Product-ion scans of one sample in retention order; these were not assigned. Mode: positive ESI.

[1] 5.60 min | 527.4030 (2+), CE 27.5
      m/z Rel. Int.
  80.0552         5
  85.1018        15
  87.0447        12
  89.0604       100
 107.0708         6
 117.0914         8
 124.0810         8
 133.0863        98
 134.0896         7
 149.1175        18
 155.0991         9
 177.1125        36
 199.1255         5
 221.1389        10

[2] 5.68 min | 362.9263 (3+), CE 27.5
      m/z Rel. Int.
  80.9486         2
  90.9773        82
  97.0066         3
 149.0235         4
 158.9644       100
 164.9209         2
 226.9518        29
 251.0473        13
 294.8794         4
 311.1044         3

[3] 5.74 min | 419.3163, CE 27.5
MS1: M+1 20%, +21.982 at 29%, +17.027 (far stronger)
      m/z Rel. Int.
  57.0708        49
  71.0863       100
  85.1019        43
  89.0604        13
  97.0059         7
 133.0864         7
 149.0236        42
 164.9208        11
 167.0345         7
 191.0709         5
 209.0814         7
 251.0474         7
 307.1097         8
 363.1722         5

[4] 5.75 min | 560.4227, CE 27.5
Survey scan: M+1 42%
      m/z Rel. Int.
  60.0816         3
  85.9015         2
  97.0077         6
 102.1283       100
 153.8218         2
 220.9352         3
 232.1756         2
 288.9220         4
 525.8691         2

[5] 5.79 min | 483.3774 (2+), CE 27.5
      m/z Rel. Int.
  71.0863        18
  85.1020        12
  87.0449         6
  89.0604       100
  90.9775         6
  97.0079        11
 133.0862        91
 134.0898        12
 146.0939         8
 149.1178        12
 177.1126        40
 221.1388         7
 283.1757        13
 284.1796        10

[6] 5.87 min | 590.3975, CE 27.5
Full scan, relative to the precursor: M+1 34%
      m/z Rel. Int.
  57.0708         5
  97.0057        11
  97.0091         6
 232.9083         5
 307.1096        17
 363.1724       100
 419.2351        45
 423.2294        20
 433.2146        27
 475.2985        13
 479.2930        10
 489.2774        33
 512.3770         4
 545.3394        22

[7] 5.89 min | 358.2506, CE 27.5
      m/z Rel. Int.
  91.0549        60
  97.0058        10
  97.0089        11
 102.0922         5
 149.0237        29
 163.8893         6
 164.9209       100
 191.0710         7
 204.9127         6
 209.0817         7
 215.0838        32
 222.8795        65
 232.9085        17
 275.1406        13

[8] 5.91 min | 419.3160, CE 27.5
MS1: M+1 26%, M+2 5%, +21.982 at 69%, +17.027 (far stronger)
      m/z Rel. Int.
  57.0708        38
  71.0863       100
  85.1019        43
  97.0075        11
 127.1484         3
 149.0236        40
 164.9210         4
 167.0341         6
 191.0712         7
 209.0816         9
 251.0471         2
 307.1097         4
 363.1734         3
 367.1678         2

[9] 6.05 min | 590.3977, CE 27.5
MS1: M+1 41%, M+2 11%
      m/z Rel. Int.
  97.0067        15
 281.9203         4
 307.1099        21
 312.7849         4
 363.1724       100
 367.1671         5
 419.2349        53
 419.2608         5
 423.2305        29
 433.2151        16
 475.2975        12
 479.2926        13
 489.2773        39
 545.3384        19

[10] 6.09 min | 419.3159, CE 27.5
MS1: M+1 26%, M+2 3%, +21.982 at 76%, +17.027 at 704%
      m/z Rel. Int.
  57.0708        43
  59.0500         2
  66.0498         8
  71.0864       100
  85.1019        39
  97.0062         2
 127.1486         2
 149.0236        40
 164.9210         2
 167.0340         5
 191.0707         6
 209.0813         8
 307.1091         3

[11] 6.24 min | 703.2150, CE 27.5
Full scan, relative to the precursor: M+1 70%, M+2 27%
      m/z Rel. Int.
  73.0476         7
  90.9772        11
  91.0580        27
 158.9644        21
 167.0558         9
 223.0640        14
 226.9519       100
 285.0097        13
 299.0623        16
 300.0631        13
 355.0706        29
 356.0708        30
 359.0293        25
 360.0293        19

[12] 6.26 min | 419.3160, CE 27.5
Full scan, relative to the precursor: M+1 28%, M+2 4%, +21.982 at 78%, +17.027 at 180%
      m/z Rel. Int.
  57.0708        38
  71.0863       100
  85.1019        47
 149.0237        39
 167.0343         6
 191.0707         6
 209.0812         8

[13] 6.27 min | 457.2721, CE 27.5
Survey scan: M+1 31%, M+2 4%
      m/z Rel. Int.
  57.9993        14
  60.9275        14
  97.0084        47
 107.9675        20
 108.0242        12
 126.0930        15
 172.0391        13
 457.2777       100

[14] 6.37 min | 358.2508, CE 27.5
      m/z Rel. Int.
  91.0549        59
  97.0075        16
 140.8887         4
 149.0237        25
 161.1879         5
 164.9208       100
 200.9983         5
 215.0835        26
 222.8795        54
 232.9083        17
 271.1452         8
 275.1413        12
 277.1414         5
 331.2032         5

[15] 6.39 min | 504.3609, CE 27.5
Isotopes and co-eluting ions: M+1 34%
      m/z Rel. Int.
  57.0707         2
  66.0334        19
  96.9223         5
  97.0057         4
  97.0089         4
 164.9210         7
 232.9082        37
 291.1151        20
 300.8958        16
 347.1775       100
 403.2403        25
 407.2354        22
 459.3027         4
 463.2981        10

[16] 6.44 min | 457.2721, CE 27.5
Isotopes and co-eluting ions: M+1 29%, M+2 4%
      m/z Rel. Int.
  66.0500       100
  80.9485         9
  89.0656        10
  95.8799        10
  97.0070        35
 225.0079         8
 239.0783         9
 253.1992         9
 286.9947         9
 369.0822         9
 372.3820         8
 374.7075         9
 403.4108        11
 457.2764        61

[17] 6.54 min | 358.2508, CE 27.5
      m/z Rel. Int.
  59.0501         8
  66.0132        72
  91.0549        93
  96.9224         9
  97.0053        16
  97.0086        16
 149.0239        50
 164.9209       100
 175.0158        10
 209.0807         9
 215.0836        52
 222.8792        75
 232.9087        17
 275.1407        21

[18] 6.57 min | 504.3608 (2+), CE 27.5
      m/z Rel. Int.
 164.9206        10
 232.9082        52
 300.8959        51
 347.1775        79
 363.1727        12
 364.1766        19
 391.2039        41
 392.2072       100
 403.2405        47
 407.2357        18
 447.2661        10
 448.2703        50
 459.3038        15
 463.2972        20

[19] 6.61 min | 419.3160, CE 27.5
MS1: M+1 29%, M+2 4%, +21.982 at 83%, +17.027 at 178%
      m/z Rel. Int.
  57.0708        48
  71.0863       100
  85.1019        58
 127.1485         2
 149.0236        51
 164.9206         2
 167.0343         4
 191.0706         6
 209.0811        10

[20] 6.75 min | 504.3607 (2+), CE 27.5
      m/z Rel. Int.
  97.0066        11
 164.9205        22
 232.9081       100
 300.8957        97
 347.1772        93
 364.1756        13
 368.8821        10
 391.2037        17
 392.2071        56
 403.2403        57
 407.2354        21
 448.2697        29
 459.3027        18
 463.2975        18

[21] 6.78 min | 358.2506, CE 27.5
      m/z Rel. Int.
  91.0549        94
  97.0064        22
 149.0238        56
 161.9422         9
 164.9208       100
 194.9342         9
 209.0814        13
 215.0831        40
 222.8796        80
 232.9085        25
 265.2226         9
 275.1413        14
 335.3842         9
 358.2480         9

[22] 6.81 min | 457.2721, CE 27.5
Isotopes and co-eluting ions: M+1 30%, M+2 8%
      m/z Rel. Int.
  65.9970        69
  65.9990        54
  97.0080        41
 107.9672        12
 110.1445        10
 135.0033        12
 164.9203        17
 185.8827        11
 211.0955        10
 232.9146        11
 295.2379        11
 309.8083        11
 399.8558        12
 457.2788       100

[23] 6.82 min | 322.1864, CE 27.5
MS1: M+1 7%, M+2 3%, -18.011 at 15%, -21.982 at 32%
      m/z Rel. Int.
  50.0319        31
  77.0273        34
  88.0453        32
  89.0603        40
  97.0079       100
 106.9253        30
 126.1095        30
 147.1125        29
 157.0498        59
 161.0812        36
 163.1335        39
 187.0970        89
 222.2777        40

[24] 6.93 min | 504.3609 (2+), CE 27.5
      m/z Rel. Int.
  96.9223         7
  97.0074        13
 164.9206        14
 232.9083       100
 242.9260         7
 300.8960        98
 347.1776        88
 392.2078         9
 403.2404        53
 407.2361        19
 459.3035        14
 463.2977         9
 519.3594         8
 962.5646         6

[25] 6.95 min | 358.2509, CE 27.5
      m/z Rel. Int.
  91.0549        89
  97.0077        29
 147.9214         9
 149.0238        36
 159.0212        12
 164.9209       100
 165.8398         9
 191.0715        10
 209.0818        13
 215.0835        53
 222.8794        38
 232.9092        12
 271.1451         9
 275.1415        10

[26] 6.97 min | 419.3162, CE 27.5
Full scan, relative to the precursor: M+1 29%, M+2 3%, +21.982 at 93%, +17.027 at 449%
      m/z Rel. Int.
  57.0708        44
  71.0863       100
  80.9484         2
  85.1019        45
  97.0053         4
  97.0086         6
 127.1486         3
 149.0237        75
 164.9211         7
 167.0342         9
 191.0707         9
 209.0815        14
 224.8766         4

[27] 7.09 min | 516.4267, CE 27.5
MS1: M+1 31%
      m/z Rel. Int.
  90.9773        55
  97.0059        62
  97.0087        73
 128.9538       100
 138.8904        43
 158.9642        55
 189.2171        52
 226.9514        73
 306.8519        55
 307.7657        43
 331.2580        42
 342.0764        48
 449.9230        41
 502.1573        50

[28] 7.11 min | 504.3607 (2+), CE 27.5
      m/z Rel. Int.
  96.9224         5
  97.0061        13
  97.0095         6
 164.9208        16
 232.9082       100
 300.8958        90
 347.1776        66
 368.8839        11
 396.5240         4
 403.2407        36
 407.2353        17
 459.3021        11
 463.2979        11
 519.3613         6

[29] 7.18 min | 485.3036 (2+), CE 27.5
      m/z Rel. Int.
  80.9487        40
  97.0056        94
  97.0089        83
 128.9540        58
 164.9208        60
 222.8798       100
 229.6767        54
 281.8383        39
 341.3921        40
 485.3043        55
 505.9591        42
 591.2078        40
 710.8891        43
 712.0172        40

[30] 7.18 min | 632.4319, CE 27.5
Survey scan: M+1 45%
      m/z Rel. Int.
  56.0144        29
  88.1128        51
  97.0072       100
 192.9923        28
 224.8766        40
 232.9091        35
 292.8636        52
 300.8959        33
 329.3350        34
 457.2386        60
 468.1185        28
 513.3013        49
 531.3118        78
 587.3725        52

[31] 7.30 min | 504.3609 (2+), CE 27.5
      m/z Rel. Int.
  96.9224        12
  97.0081         8
 164.9211        20
 232.9082       100
 242.9267         4
 291.1143         4
 300.8959        89
 347.1779        51
 368.8841         8
 403.2407        25
 407.2352        12
 459.3019         8
 463.2976        12
 757.9236         4

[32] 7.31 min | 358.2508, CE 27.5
      m/z Rel. Int.
  57.0707         6
  91.0549        80
  97.0056         9
  97.0082        11
 123.0800         6
 149.0238        43
 159.0210        13
 164.9208       100
 215.0835        38
 222.8795        77
 232.9083        21
 257.8735         7
 271.1461        10
 275.1406         9

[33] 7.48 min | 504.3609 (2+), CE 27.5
      m/z Rel. Int.
  96.9223        11
  97.0076        10
 164.9205        15
 232.9081       100
 300.8957        89
 347.1772        36
 368.8828        10
 403.2393        15
 407.2359         9
 459.3034         7
 463.2970         5
 519.3575         4
 757.8463         4
 896.5881         3

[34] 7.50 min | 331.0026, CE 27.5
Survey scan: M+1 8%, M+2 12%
      m/z Rel. Int.
  80.9485         6
  97.0062         3
  98.9848       100
 100.9887         2
 116.9952         3
 159.0419        21
 174.9924         6
 176.9895        12
 204.9129         5
 215.0831         3
 235.0497         2

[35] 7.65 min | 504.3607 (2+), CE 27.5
      m/z Rel. Int.
  96.9224        11
  97.0083        20
 164.9210        13
 229.3600         4
 232.9082       100
 246.2313         4
 300.8958        79
 347.1779        34
 368.8832        11
 403.2397        21
 407.2349        12
 459.3019         7
 463.2975         6
 643.3524         4

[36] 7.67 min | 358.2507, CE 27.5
      m/z Rel. Int.
  91.0549       100
  97.0065        40
 142.9792         8
 149.0238        44
 159.0209        12
 164.9209        95
 209.0819        10
 215.0830        43
 222.8794        43
 232.9085        12
 271.1465        11
 275.1411        16
 323.6985         9
 327.0786         8

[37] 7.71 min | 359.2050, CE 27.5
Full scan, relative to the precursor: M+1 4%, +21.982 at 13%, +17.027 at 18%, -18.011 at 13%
      m/z Rel. Int.
  91.0550         6
  96.9223         5
  97.0057         7
  97.0090         8
 110.9960         4
 149.0234         5
 151.0859         4
 164.9209       100
 165.9776         4
 222.8794        62
 232.9079        19
 242.0615         4
 275.9541         4
 341.2112         8

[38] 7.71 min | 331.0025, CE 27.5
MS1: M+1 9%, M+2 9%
      m/z Rel. Int.
  80.9485         7
  97.0072         9
  98.9848       100
 116.9953         2
 159.0211         2
 159.0420        27
 174.9925         7
 176.9895        11
 204.9131         5
 216.0870         2
 235.0506         3
 237.0471         2

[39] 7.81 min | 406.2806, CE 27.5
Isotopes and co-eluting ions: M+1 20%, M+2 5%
      m/z Rel. Int.
  77.0052        34
  97.0072       100
 164.9211        95
 185.0818        95
 222.8792        48
 223.0635        35
 290.2322        35
 329.7505        29
 359.3120        30
 360.3242        80
 368.6632        31

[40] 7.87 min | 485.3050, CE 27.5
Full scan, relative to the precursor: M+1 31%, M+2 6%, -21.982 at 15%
      m/z Rel. Int.
  57.0144        48
  67.9134        39
  68.9448        45
  97.0058        53
  97.0085       100
  97.0858        60
 128.9538        73
 133.0861        57
 158.9170        53
 164.9208        68
 198.1398        49
 360.0131        48
 368.0456        56
 411.0250        59

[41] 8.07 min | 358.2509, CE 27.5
      m/z Rel. Int.
  60.9878         7
  89.8950         7
  91.0548        77
  96.9225         9
  97.0073        19
 144.1334         7
 149.0237        51
 159.0211        10
 164.9209       100
 209.0810         8
 215.0838        36
 222.8791        53
 232.9081        14
 275.1415        13

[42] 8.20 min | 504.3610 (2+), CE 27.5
      m/z Rel. Int.
  96.9224        13
  97.0079        18
 164.9209        17
 207.9746         5
 232.9082       100
 300.8956        87
 347.1771        41
 368.8831         5
 403.2402        22
 407.2350        10
 459.3041         8
 463.2999         5
 519.3558         6
 953.5610         5

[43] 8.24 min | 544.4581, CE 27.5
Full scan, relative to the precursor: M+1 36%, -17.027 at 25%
      m/z Rel. Int.
  90.9774        45
  93.0139        26
  97.0086       100
 158.9643        69
 174.2115        31
 185.0324        31
 186.7909        32
 208.1902        29
 232.9094        30
 272.9444        46
 283.1389        29
 307.0752        32
 402.4611        35
 534.5287        33

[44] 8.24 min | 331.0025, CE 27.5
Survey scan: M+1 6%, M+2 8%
      m/z Rel. Int.
  80.9485         3
  97.0072         7
  98.9847       100
 159.0421        20
 164.9209         3
 174.9926         4
 176.9895        10
 204.9135         3

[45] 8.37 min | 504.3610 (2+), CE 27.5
      m/z Rel. Int.
  96.9225         6
  97.0071        25
 164.9206        14
 229.4868         6
 232.9081       100
 242.9259         5
 300.8958        96
 347.1777        31
 368.8838         8
 378.7585         4
 403.2400        22
 407.2357         8
 445.2138         5
 463.2964         6

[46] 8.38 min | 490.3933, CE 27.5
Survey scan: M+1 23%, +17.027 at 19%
      m/z Rel. Int.
  66.0450        13
  66.0465        96
  66.0485        40
  82.9455        75
  90.9772        63
  97.0063        36
 127.0406        12
 158.9645        75
 218.9200       100
 226.9516        66
 266.8517        13
 323.0207        12
 332.1506        12
 442.1986        12

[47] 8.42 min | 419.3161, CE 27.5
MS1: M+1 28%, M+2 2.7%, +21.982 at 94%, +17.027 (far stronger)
      m/z Rel. Int.
  57.0708        42
  71.0863       100
  85.1019        46
  96.0449         4
  97.0080        12
 129.0248         5
 138.9023         4
 147.9981         4
 149.0236        53
 164.9207        10
 191.0705         7
 209.0812         8
 243.0692         5
 359.3642         4

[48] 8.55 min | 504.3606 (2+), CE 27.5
      m/z Rel. Int.
  96.9224        12
  97.0062         7
 164.9209        12
 232.9081       100
 270.1120         4
 291.1151         5
 300.8957        83
 347.1775        23
 368.8835         5
 403.2417        19
 407.2342         8
 459.3010         8
 463.2985         5
 519.3624         5

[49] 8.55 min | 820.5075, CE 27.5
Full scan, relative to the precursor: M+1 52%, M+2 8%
      m/z Rel. Int.
  71.0737         4
  81.0706         4
  86.0971        37
  97.0061         3
 146.9820       100
 207.0400         5
 216.9230         8
 218.9203         5
 226.9514        13
 439.2227         5
 547.4733        35
 569.4551       100
 693.4478        34
 752.5212        27

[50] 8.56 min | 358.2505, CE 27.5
      m/z Rel. Int.
  91.0548        87
  97.0054        17
  97.0088        33
 149.0236        56
 164.9209       100
 214.2697         8
 215.0835        37
 222.8797        55
 229.2708        10
 232.9084        34
 271.1455         9
 275.1411        24
 275.8415         9
 331.2025         9

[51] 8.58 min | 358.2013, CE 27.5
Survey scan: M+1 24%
      m/z Rel. Int.
  57.9778        10
  60.0289         9
  91.0549       100
  97.0072        69
 149.0237        63
 159.0206        17
 164.0290         9
 164.9210        58
 165.8503         9
 215.0838        46
 222.8795        47
 229.0724        17
 232.9085        11
 275.1410        23

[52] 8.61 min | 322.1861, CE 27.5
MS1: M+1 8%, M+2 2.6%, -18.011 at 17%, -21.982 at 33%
      m/z Rel. Int.
  53.0531        26
  71.9380        26
  89.0604        44
  89.8637        29
  97.0081       100
 128.9537        41
 157.0495        30
 161.0811        28
 180.8943        30
 187.0970        50
 203.0914        38
 280.0846        31
 313.8114        36

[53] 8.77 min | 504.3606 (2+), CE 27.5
      m/z Rel. Int.
  96.9223        11
  97.0057        27
  97.0093        16
 164.9207        10
 229.4792        10
 232.9083        94
 291.1149         7
 300.8959       100
 347.1776        46
 368.8833        13
 403.2417        34
 459.3020        11
 463.2972        13
 807.1334         8

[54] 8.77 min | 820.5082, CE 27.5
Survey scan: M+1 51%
      m/z Rel. Int.
  86.0972        32
  90.9773         4
  97.0076         7
 146.9821        97
 207.0402         5
 216.9231         4
 218.9202         4
 226.9520         4
 237.2216         5
 439.2225         5
 547.4734        30
 569.4548       100
 693.4481        41
 752.5204        28

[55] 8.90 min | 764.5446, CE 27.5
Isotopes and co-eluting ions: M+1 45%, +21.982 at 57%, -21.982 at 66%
      m/z Rel. Int.
  81.0706         3
  90.9773         2
  95.0861         4
  97.0077         5
 121.1015         2
 176.9928         4
 184.0735         3
 195.0033       100
 288.9221         2
 570.5477        11
 592.5303         4
 623.5041         3

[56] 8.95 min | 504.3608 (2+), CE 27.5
      m/z Rel. Int.
  96.9224        13
  97.0079        21
 102.1284         6
 164.9210        16
 232.9082       100
 300.8959        93
 347.1776        32
 368.8834        16
 403.2402        18
 407.2364         8
 459.2995         9
 463.2983         6
 519.3605         7
 757.9966         8

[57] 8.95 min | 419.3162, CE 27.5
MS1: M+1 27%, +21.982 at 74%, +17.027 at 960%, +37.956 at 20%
      m/z Rel. Int.
  57.0708        47
  71.0864       100
  85.1018        67
  97.0084        22
 147.9980         6
 149.0237        74
 164.9209        20
 209.0807         9
 216.2299         6
 222.2139         6
 222.8797         9
 244.2580         7
 281.7646         6
 291.3182         6

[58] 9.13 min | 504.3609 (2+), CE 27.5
      m/z Rel. Int.
  96.9224         9
  97.0072        25
 133.0863         5
 151.0969        12
 164.9208        20
 232.9081        98
 300.8958       100
 347.1770        30
 368.8833         7
 403.2403        17
 407.2351         8
 463.2972         5
 519.3587         6
 673.4736         5

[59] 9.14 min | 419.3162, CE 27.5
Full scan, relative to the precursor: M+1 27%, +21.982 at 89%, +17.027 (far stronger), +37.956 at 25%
      m/z Rel. Int.
  57.0707        47
  71.0863       100
  85.1019        52
  97.0082        15
 147.9985         6
 149.0236        59
 162.8906         6
 163.1395         5
 164.9207         7
 191.0710        12
 209.0817        13
 261.2921         5
 264.2794         5
 382.2633         7

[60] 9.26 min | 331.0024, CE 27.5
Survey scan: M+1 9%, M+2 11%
      m/z Rel. Int.
  66.0444         5
  66.0464        11
  80.9485         4
  97.0070         5
  98.9847       100
 116.9952         4
 159.0420        26
 174.9928         7
 176.9895        12
 178.9021         2
 204.9134         3

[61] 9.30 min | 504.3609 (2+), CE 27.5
      m/z Rel. Int.
  89.0603        15
  96.9223        12
  97.0061         8
  97.0089         7
 133.0861         7
 151.0967        42
 164.9208        17
 232.9082       100
 300.8958        91
 347.1770        42
 368.8834        10
 403.2402        21
 407.2350         9
 463.2975         8

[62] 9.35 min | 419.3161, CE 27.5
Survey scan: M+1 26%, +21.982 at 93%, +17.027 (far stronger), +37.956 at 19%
      m/z Rel. Int.
  57.0708        55
  71.0863       100
  85.1019        47
  97.0061        10
 142.8461         6
 147.9983         9
 149.0237        47
 164.9209        15
 167.0344         8
 191.0707         6
 209.0812        11
 224.8763         6
 288.7663         6
 303.9214         5

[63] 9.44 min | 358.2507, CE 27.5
      m/z Rel. Int.
  86.0172        10
  91.0548       100
  97.0057        23
  97.0087        22
 104.9810        10
 149.0236        80
 164.9207        96
 191.0702        11
 202.9087        10
 215.0834        35
 222.8793        67
 230.2858        12
 232.9081        15
 275.1416        22

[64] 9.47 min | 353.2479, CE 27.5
      m/z Rel. Int.
  57.0708       100
  62.9826         3
  80.9486        90
  90.9773        83
  97.0068         7
 148.9356         7
 158.9644        39
 216.9229        11
 226.9524         3
 241.1225        18
 265.1418         3
 297.1854        77

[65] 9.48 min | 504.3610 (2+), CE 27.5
      m/z Rel. Int.
  89.0603         7
  96.9224         6
  97.0053         9
  97.0087        14
 151.0967        14
 164.9211        13
 232.9083       100
 242.9265         9
 300.8959        95
 347.1781        27
 368.8835        11
 403.2398        16
 459.3063         5
 463.2988         6

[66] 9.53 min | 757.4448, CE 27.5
      m/z Rel. Int.
  86.0971         3
  97.0090         2
 184.0737       100
 185.0771        12
 361.2141         9
 421.2720         2
 757.4448        11

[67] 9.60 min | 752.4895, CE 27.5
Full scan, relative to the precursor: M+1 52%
      m/z Rel. Int.
  57.0707        10
  66.0301        11
  86.0970         4
 146.9819         8
 184.0736        11
 216.9233         5
 218.9201         4
 226.9519         8
 241.1227         3
 297.1852        22
 327.1594       100
 383.2221        40
 443.2810         9
 569.4542         7

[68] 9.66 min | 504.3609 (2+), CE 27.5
      m/z Rel. Int.
  96.9223         8
  97.0073        16
 164.9210        12
 167.0557        10
 232.8972        13
 232.9082       100
 299.0625        13
 300.0627         7
 300.8960        94
 347.1776        26
 368.8832        10
 403.2405        15
 407.2359         9
 463.2979         8

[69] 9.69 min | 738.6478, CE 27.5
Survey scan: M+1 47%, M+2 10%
      m/z Rel. Int.
  86.0971         5
 184.0737       100

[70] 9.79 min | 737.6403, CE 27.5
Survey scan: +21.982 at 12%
      m/z Rel. Int.
  86.0971         5
 184.0737       100

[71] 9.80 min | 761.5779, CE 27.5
      m/z Rel. Int.
  71.0738         2
  86.0971        24
  87.1005         4
 146.9820        19
 184.0737        49
 185.0772        15
 186.0779        11
 538.5751         3
 556.5863         2
 577.5639        15
 578.5674       100
 701.5577         4
 702.5601        35

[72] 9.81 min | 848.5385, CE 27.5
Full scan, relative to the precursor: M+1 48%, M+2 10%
      m/z Rel. Int.
  83.0862         2
  86.0971        37
  97.0072        12
 146.9820       100
 188.0086         3
 207.0398         4
 228.9100         2
 237.2215         2
 439.2219         2
 467.2547         2
 575.5043        28
 597.4863        93
 721.4790        45
 780.5526        36

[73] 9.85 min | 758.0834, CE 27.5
      m/z Rel. Int.
  86.0971         5
 184.0736       100

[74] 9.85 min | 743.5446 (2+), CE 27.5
      m/z Rel. Int.
 125.0002         2
 146.9820        21
 184.0737       100
 185.0770         3
 542.4916         2
 549.4888         6
 571.4706        17
 572.4744         4
 577.5642         3
 695.4631        11
 696.4642         2
 732.5554         4
 754.5366        12
 755.5392         3

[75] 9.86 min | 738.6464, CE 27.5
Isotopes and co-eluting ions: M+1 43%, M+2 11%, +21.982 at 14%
      m/z Rel. Int.
  86.0971         5
 184.0736       100

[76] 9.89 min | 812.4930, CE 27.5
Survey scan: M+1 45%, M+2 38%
      m/z Rel. Int.
  86.0971        33
  97.0068        14
 146.9821       100
 184.0738         5
 188.0091         4
 207.0398         3
 228.7609         3
 341.3058         2
 439.2226         3
 549.4508         3
 549.4892        31
 571.4710        81
 695.4633        40
 754.5366        35

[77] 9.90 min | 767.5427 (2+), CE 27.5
      m/z Rel. Int.
 146.9821       100
 184.0737        28
 549.4886        17
 571.4708        38
 572.4742        20
 597.4866        34
 598.4892        26
 695.4636        21
 696.4671        14
 721.4786        18
 722.4821        14
 754.5374        18
 755.5404        17
 780.5529        16

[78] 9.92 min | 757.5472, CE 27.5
      m/z Rel. Int.
  86.0971        45
  97.0075         9
 146.9820       100
 147.9853         8
 184.0737        65
 549.4885        11
 571.4708        24
 572.4741        12
 574.4798        16
 577.5642        44
 578.5673        12
 695.4637        10
 701.5571        18
 754.5393         8

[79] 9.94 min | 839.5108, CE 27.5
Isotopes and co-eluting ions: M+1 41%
      m/z Rel. Int.
  86.0971        34
  97.0061         8
  97.0094         4
 146.9820       100
 162.9556        11
 184.0734         4
 226.9518         8
 540.0776         3
 549.4896        23
 571.4702        67
 572.4756         5
 598.4870         6
 695.4631        37
 754.5365        26

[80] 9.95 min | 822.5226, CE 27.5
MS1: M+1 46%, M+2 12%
      m/z Rel. Int.
  71.0737         2
  86.0971        34
 146.9820       100
 207.0397         3
 439.2227         4
 549.4890        31
 571.4709        80
 695.4635        40
 754.5367        31

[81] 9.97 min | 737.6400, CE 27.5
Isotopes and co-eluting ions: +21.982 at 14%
      m/z Rel. Int.
  66.0265         2
  86.0971         4
 184.0737       100
 186.0781         2

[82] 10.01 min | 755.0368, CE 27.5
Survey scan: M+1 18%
      m/z Rel. Int.
  71.0737         2
  81.0706         3
  83.0862         3
  86.0971        31
  95.0861         4
 146.9820       100
 207.0396         5
 439.2229         3
 549.4889        15
 550.4924        10
 571.4708        26
 572.4742        19
 695.4632         6
 696.4666         5

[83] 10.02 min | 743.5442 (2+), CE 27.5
      m/z Rel. Int.
 146.9821        19
 184.0738       100
 185.0771         3
 549.4894         6
 571.4713        18
 572.4744         4
 602.5141         3
 695.4636        12
 696.4677         3
 732.5547         4
 754.5364        12
 755.5389         4

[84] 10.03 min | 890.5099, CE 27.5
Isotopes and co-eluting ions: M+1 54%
      m/z Rel. Int.
  71.0737         4
  86.0971        30
  97.0065         4
 146.9820       100
 439.2238         3
 549.4884        33
 571.4708        80
 695.4634        49
 734.4685         2
 754.5374        42

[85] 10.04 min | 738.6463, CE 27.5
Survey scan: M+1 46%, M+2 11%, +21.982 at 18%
      m/z Rel. Int.
  86.0971         4
 184.0737       100

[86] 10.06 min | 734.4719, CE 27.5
      m/z Rel. Int.
  86.0971         5
 184.0737       100
 185.0771        26
 186.0779        10
 734.4716         3

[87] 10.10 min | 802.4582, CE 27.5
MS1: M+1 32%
      m/z Rel. Int.
  86.0971         3
  97.0062         3
 146.9820         4
 167.9800         9
 185.9908         7
 301.2116         3
 413.2067         7
 415.2226         4
 478.2314         7
 480.2448         3
 691.4283         3
 734.4720       100

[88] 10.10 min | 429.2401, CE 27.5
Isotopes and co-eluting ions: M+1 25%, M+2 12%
      m/z Rel. Int.
  97.0059       100
 106.9101        42
 224.8763        98
 239.0783        45
 259.7823        50
 317.1355        56
 359.0289        67

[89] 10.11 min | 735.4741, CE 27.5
      m/z Rel. Int.
  86.0971         5
 167.9801         2
 184.0738       100
 185.0772        35
 186.0780        26
 187.0814         4
 735.4752        11

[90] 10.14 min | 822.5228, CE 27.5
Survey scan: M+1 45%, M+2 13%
      m/z Rel. Int.
  86.0971        32
 146.9821       100
 207.0396         5
 439.2240         3
 549.4890        31
 571.4709        81
 695.4636        42
 754.5369        34

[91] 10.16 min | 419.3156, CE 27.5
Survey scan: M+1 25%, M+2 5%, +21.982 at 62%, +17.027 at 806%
      m/z Rel. Int.
  57.0708        51
  71.0864       100
  77.8979         5
  85.1019        54
  97.0056         7
  97.0089        14
 147.9986         8
 149.0236        50
 167.0343         6
 191.0712         6
 209.0816        13
 299.2252         5
 321.0349         6
 323.1433         6

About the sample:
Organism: Homo sapiens
MS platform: Thermo Q Exactive Orbitrap
Run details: strain: TERT-hWA; time: day 12; treatment: adipogenic differentiation cocktail; material: Adipocyte spheroids; extract: ACN phase; method: ACN phase; reversed phase C18; positive mode
Dataset: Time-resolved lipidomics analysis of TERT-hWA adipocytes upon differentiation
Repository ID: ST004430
